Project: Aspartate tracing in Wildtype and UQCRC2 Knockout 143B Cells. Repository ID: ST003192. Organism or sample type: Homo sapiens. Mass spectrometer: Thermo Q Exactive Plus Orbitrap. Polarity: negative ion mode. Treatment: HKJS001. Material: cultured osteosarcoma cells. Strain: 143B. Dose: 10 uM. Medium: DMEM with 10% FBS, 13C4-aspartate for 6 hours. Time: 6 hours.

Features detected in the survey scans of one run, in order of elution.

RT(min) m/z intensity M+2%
0.08 125.899 2.9e4 -
0.08 208.097 2.9e4 -
0.11 157.115 9.4e4 -
0.11 126.091 3.6e4 -
0.11 132.866 2.8e4 -
0.11 180.102 2.6e4 -
0.11 186.121 2.4e4 -
0.16 170.089 2.4e4 -
0.18 73.028 2.2e5 -
0.18 148.050 2.3e4 -
0.18 93.000 2.3e4 -
0.21 121.051 3.1e4 -
0.21 105.044 3.1e4 -
0.21 118.040 3.0e4 -
0.21 134.035 3.0e4 -
0.21 99.019 2.7e4 -
0.23 130.040 2.9e4 -
0.23 77.968 2.8e4 -
0.23 152.107 2.3e4 -
0.25 108.020 5.2e4 -
0.25 113.034 3.0e4 -
0.28 157.129 8.3e4 -
0.28 179.055 2.6e4 -
0.30 157.115 7.3e4 -
0.33 214.188 3.4e4 -
0.33 183.065 2.7e4 -
0.33 172.957 2.6e4 -
0.38 125.899 3.2e4 -
0.38 207.138 2.3e4 -
0.40 80.964 1.8e5 -
0.40 82.953 1.4e5 -
0.40 157.116 8.8e4 -
0.40 108.020 4.1e4 -
0.40 93.030 3.9e4 -
0.40 157.186 2.6e4 -
0.40 179.055 2.6e4 -
0.40 198.149 2.3e4 -
0.40 113.096 2.2e4 -
0.42 109.941 3.4e4 -
0.42 113.034 2.8e4 -
0.42 82.040 2.6e4 -
0.45 170.089 2.8e4 -
0.47 137.939 1.0e5 -
0.47 150.055 3.0e4 -
0.47 237.134 2.5e4 -
0.47 163.075 2.5e4 -
0.50 115.039 2.2e5 -
0.50 157.115 8.0e4 -
0.50 105.988 6.0e4 -
0.50 165.091 2.8e4 -
0.50 115.919 2.5e4 -
0.52 83.024 2.2e5 -
0.52 107.035 1.7e5 -
0.52 132.055 1.2e5 -
0.52 85.998 1.0e5 -
0.52 99.019 3.5e4 -
0.52 177.091 3.0e4 -
0.52 188.100 2.5e4 -
0.52 77.968 2.3e4 -
0.55 146.965 1.3e5 -
0.55 157.128 8.6e4 -
0.57 165.054 3.9e4 -
0.57 201.076 2.4e4 -
0.59 82.953 1.7e5 -
0.59 80.964 1.6e5 -
0.59 108.020 5.4e4 -
0.59 93.030 4.0e4 -
0.59 209.948 3.6e4 -
0.59 245.894 3.5e4 -
0.59 113.096 3.2e4 -
0.59 139.111 2.8e4 -
0.59 186.084 2.3e4 -
0.59 79.956 2.3e4 -
0.62 125.899 3.1e4 -
0.62 198.953 3.0e4 -
0.64 156.138 2.9e4 -
0.64 116.933 2.8e4 -
0.67 116.070 2.0e5 -
0.67 181.122 3.0e4 -
0.69 108.020 3.9e4 -
0.69 131.089 3.5e4 -
0.69 149.096 2.6e4 -
0.69 157.058 2.4e4 -
0.72 107.035 1.5e5 -
0.72 132.055 1.4e5 -
0.72 130.040 6.7e4 -
0.72 91.029 6.2e4 -
0.72 105.044 5.1e4 -
0.72 118.040 5.1e4 -
0.72 134.035 4.9e4 -
0.72 121.051 4.6e4 -
0.72 92.024 4.3e4 -
0.72 148.050 4.1e4 -
0.72 150.066 3.0e4 -
0.72 162.066 2.8e4 -
0.72 81.044 2.5e4 -
0.72 107.024 2.4e4 -
0.72 173.045 2.3e4 -
0.74 80.964 1.7e5 -
0.74 120.055 6.1e4 -
0.74 125.898 3.4e4 -
0.74 142.094 3.4e4 -
0.74 197.081 3.2e4 -
0.74 201.149 3.1e4 -
0.74 178.902 2.9e4 -
0.74 195.102 2.8e4 -
0.74 112.998 2.7e4 -
0.76 98.948 1.1e5 -
0.76 157.115 8.7e4 -
0.76 93.030 4.0e4 -
0.76 122.060 3.3e4 -
0.76 152.034 3.1e4 -
0.76 91.039 2.5e4 -
0.79 82.953 1.6e5 -
0.79 83.024 1.3e5 -
0.79 82.040 3.6e4 -
0.79 184.097 3.4e4 -
0.79 208.097 3.1e4 -
0.79 154.094 2.9e4 -
0.79 163.075 2.6e4 -
0.81 115.039 2.2e5 -
0.81 130.991 2.8e4 -
0.81 123.007 2.4e4 -
0.81 166.086 2.4e4 -
0.84 108.020 6.0e4 -
0.84 139.039 3.3e4 -
0.84 156.138 3.2e4 -
0.84 125.034 2.3e4 -
0.86 157.116 8.3e4 -
0.86 93.000 3.0e4 -
0.86 116.933 2.6e4 -
0.89 93.030 3.6e4 -
0.89 79.956 2.8e4 -
0.91 157.131 3.4e4 -
0.91 191.107 2.8e4 -
0.91 186.084 2.5e4 -
0.91 111.080 2.3e4 -
0.91 152.107 2.3e4 -
0.94 180.991 3.3e4 -
0.94 97.064 3.1e4 -
0.94 157.186 2.4e4 -
0.94 209.117 2.3e4 -
0.96 84.989 3.4e4 -
1.01 125.899 4.4e4 -
1.01 198.953 2.8e4 -
1.01 215.164 2.5e4 -
1.03 206.046 5.6e4 -
1.03 163.075 2.7e4 -
1.03 198.113 2.6e4 -
1.03 183.065 2.5e4 -
1.06 167.836 2.8e4 -
1.08 93.030 3.1e4 -
1.08 178.086 2.8e4 -
1.08 197.081 2.8e4 -
1.08 130.058 2.5e4 -
1.08 150.091 2.3e4 -
1.11 134.035 4.0e4 -
1.11 186.084 2.5e4 -
1.11 138.055 2.5e4 -
1.13 80.964 1.6e5 -
1.13 157.129 9.0e4 -
1.13 125.898 3.9e4 -
1.13 177.091 3.5e4 -
1.13 144.065 3.1e4 -
1.13 153.054 2.9e4 -
1.13 187.106 2.8e4 -
1.13 166.086 2.5e4 -
1.15 90.932 3.6e4 -
1.15 134.864 2.8e4 -
1.15 170.089 2.3e4 -
1.18 116.078 1.8e5 -
1.18 107.035 1.8e5 -
1.18 91.029 5.9e4 -
1.18 123.055 5.8e4 -
1.18 118.040 4.6e4 -
1.18 81.044 3.5e4 -
1.18 124.050 3.1e4 -
1.18 152.107 2.7e4 -
1.18 157.058 2.4e4 -
1.20 179.055 2.8e4 -
1.20 93.000 2.4e4 -
1.23 105.934 3.2e4 -
1.23 109.941 2.7e4 -
1.25 125.899 5.2e4 -
1.28 114.935 8.0e4 -
1.28 119.034 3.2e4 -
1.28 120.044 2.9e4 -
1.28 198.113 2.5e4 -
1.30 73.028 1.7e5 -
1.30 215.128 4.2e4 -
1.30 159.892 3.0e4 -
1.30 201.149 2.8e4 -
1.30 355.097 2.7e4 -
1.30 113.096 2.6e4 -
1.30 139.039 2.5e4 -
1.30 97.064 2.5e4 -
1.32 157.115 8.4e4 -
1.32 132.866 3.8e4 -
1.32 179.070 3.6e4 -
1.32 195.138 3.4e4 -
1.32 156.110 3.1e4 -
1.35 140.034 2.5e4 -
1.35 130.991 2.5e4 -
1.37 283.251 2.9e4 -
1.37 183.065 2.7e4 -
1.37 191.107 2.4e4 -
1.40 157.128 8.6e4 -
1.40 126.091 2.3e4 -
1.40 661.438 1.1e5 7
1.40 465.304 9.4e4 -
1.42 836.543 2.2e5 -
1.42 760.513 2.1e5 46
1.42 857.518 1.9e5 -
1.42 834.529 1.9e5 -
1.42 835.534 1.9e5 -
1.42 865.503 1.6e5 -
1.42 786.530 1.5e5 -
1.42 861.550 1.4e5 -
1.42 819.518 1.0e5 -
1.42 838.559 1.0e5 -
1.42 810.530 9.2e4 -
1.42 812.545 6.4e4 -
1.42 721.503 6.3e4 -
1.42 707.523 6.3e4 -
1.42 833.518 6.0e4 -
1.42 911.564 5.7e4 -
1.42 773.534 5.6e4 -
1.42 841.503 4.6e4 -
1.42 909.551 4.1e4 -
1.42 98.396 4.0e4 -
1.42 547.283 3.4e4 -
1.42 164.107 3.0e4 -
1.42 197.081 2.6e4 -
1.42 784.513 2.5e4 -
1.43 379.752 7.6e4 -
1.43 417.768 6.4e4 -
1.43 365.342 5.9e4 -
1.43 698.557 2.7e4 -
1.43 405.767 2.4e4 -
1.45 788.547 2.2e5 -
1.45 393.768 1.2e5 -
1.45 738.509 1.2e5 -
1.45 392.760 7.5e4 -
1.45 421.226 7.3e4 -
1.45 720.497 3.9e4 -
1.45 404.760 3.9e4 -
1.45 367.230 2.9e4 -
1.45 817.502 2.7e4 -
1.45 241.056 2.3e4 -
1.45 534.488 6.9e4 -
1.45 416.760 6.1e4 -
1.45 353.215 5.7e4 -
1.45 688.491 4.5e4 -
1.45 418.776 4.2e4 -
1.45 508.473 3.7e4 -
1.45 489.277 3.1e4 -
1.45 447.063 3.1e4 23
1.45 562.520 3.1e4 -
1.47 866.555 2.3e5 -
1.47 746.513 1.9e5 -
1.47 146.060 1.2e5 -
1.47 774.544 9.6e4 -
1.47 816.539 6.7e4 -
1.47 599.500 6.0e4 -
1.47 890.554 5.7e4 -
1.47 740.523 5.0e4 -
1.47 916.568 4.2e4 -
1.47 309.222 3.4e4 -
1.47 116.933 3.3e4 -
1.47 538.519 4.6e4 -
1.47 224.027 3.7e4 -
1.47 327.232 2.9e4 -
1.47 405.262 2.7e4 -
1.47 572.481 2.7e4 -
1.47 283.251 2.6e4 -
1.47 285.222 2.5e4 -
1.47 325.204 2.3e4 -
1.49 239.059 2.2e5 -
1.49 790.540 1.6e5 -
1.49 892.570 1.5e5 -
1.49 776.560 1.0e5 -
1.49 341.196 7.6e4 -
1.49 895.590 7.6e4 -
1.49 714.508 6.1e4 -
1.49 93.035 5.9e4 -
1.49 297.046 5.6e4 -
1.49 644.598 4.7e4 -
1.49 166.039 4.5e4 -
1.49 388.252 4.5e4 -
1.49 772.527 3.7e4 -
1.49 123.055 3.2e4 -
1.49 95.024 3.1e4 -
1.49 121.064 2.7e4 -
1.49 105.033 2.4e4 -
1.50 697.480 4.7e4 -
1.50 373.045 4.2e4 -
1.50 329.248 3.2e4 -
1.50 388.155 3.2e4 -
1.50 695.464 2.8e4 -
1.50 618.582 2.3e4 -
1.50 417.240 2.3e4 -
1.52 87.044 2.4e5 -
1.52 115.039 2.3e5 -
1.52 750.545 2.1e5 26
1.52 313.078 9.8e4 -
1.52 840.538 9.3e4 -
1.52 114.935 7.1e4 -
1.52 826.560 7.1e4 -
1.52 852.576 6.9e4 -
1.52 855.595 6.1e4 -
1.52 303.232 4.1e4 -
1.52 761.545 4.1e4 -
1.52 817.542 3.9e4 -
1.52 337.184 3.1e4 -
1.52 93.030 2.5e4 -
1.52 671.465 1.0e5 -
1.52 645.449 8.9e4 -
1.52 309.174 4.1e4 -
1.54 742.539 2.0e5 -
1.54 894.586 1.3e5 -
1.54 806.555 1.2e5 -
1.54 125.899 6.8e4 -
1.54 240.058 4.0e4 -
1.54 102.063 2.5e4 -
1.54 88.061 2.5e4 -
1.55 327.179 1.5e5 -
1.55 646.614 5.5e4 -
1.55 299.158 3.5e4 -
1.57 716.524 1.3e5 -
1.57 419.256 1.0e5 -
1.57 132.055 9.7e4 -
1.57 854.591 8.5e4 -
1.57 730.539 4.1e4 -
1.57 108.044 3.7e4 -
1.57 827.563 2.9e4 -
1.57 410.237 3.7e4 -
1.57 642.486 3.7e4 -
1.57 353.199 3.1e4 -
1.57 619.434 2.6e4 -
1.59 107.035 1.4e5 -
1.59 828.576 1.2e5 -
1.59 896.601 9.0e4 -
1.59 778.562 8.9e4 -
1.59 279.163 6.4e4 -
1.59 672.469 5.1e4 -
1.59 698.485 3.3e4 -
1.59 647.617 2.5e4 -
1.59 420.260 2.3e4 -
1.61 699.496 1.3e5 -
1.61 616.470 1.3e5 -
1.61 253.181 7.9e4 -
1.61 832.570 6.9e4 -
1.61 717.527 6.6e4 -
1.61 309.153 6.3e4 -
1.61 830.591 6.1e4 -
1.61 805.579 5.4e4 -
1.61 780.540 3.9e4 -
1.61 853.579 3.5e4 -
1.61 314.167 3.3e4 -
1.61 880.606 2.8e4 -
1.62 283.137 5.2e4 -
1.62 283.277 3.7e4 -
1.62 283.110 3.2e4 -
1.62 618.486 3.1e4 -
1.62 437.267 2.9e4 -
1.64 872.599 8.8e4 -
1.64 91.176 7.1e4 -
1.64 266.151 5.9e4 -
1.64 445.272 5.4e4 -
1.64 197.190 5.0e4 -
1.64 325.157 3.6e4 -
1.64 725.512 3.4e4 -
1.64 311.222 3.3e4 -
1.64 180.991 2.8e4 -
1.64 269.122 2.6e4 -
1.64 238.189 2.5e4 -
1.64 673.480 2.0e5 16
1.64 323.168 5.8e4 -
1.64 584.357 5.5e4 -
1.64 283.280 4.2e4 -
1.64 435.251 2.8e4 -
1.64 307.158 2.3e4 -
1.64 338.197 2.3e4 -
1.66 265.180 2.3e5 -
1.66 744.554 1.4e5 -
1.66 295.137 6.7e4 34
1.66 299.258 6.3e4 -
1.66 758.569 4.8e4 -
1.66 123.080 4.5e4 -
1.66 832.607 4.1e4 -
1.66 728.523 3.7e4 -
1.66 229.207 3.4e4 -
1.66 91.288 2.9e4 -
1.66 186.157 2.8e4 -
1.67 341.187 4.9e4 -
1.67 583.360 2.5e4 -
1.69 806.591 2.2e5 -
1.69 804.576 1.0e5 -
1.69 225.185 1.0e5 -
1.69 237.185 9.2e4 -
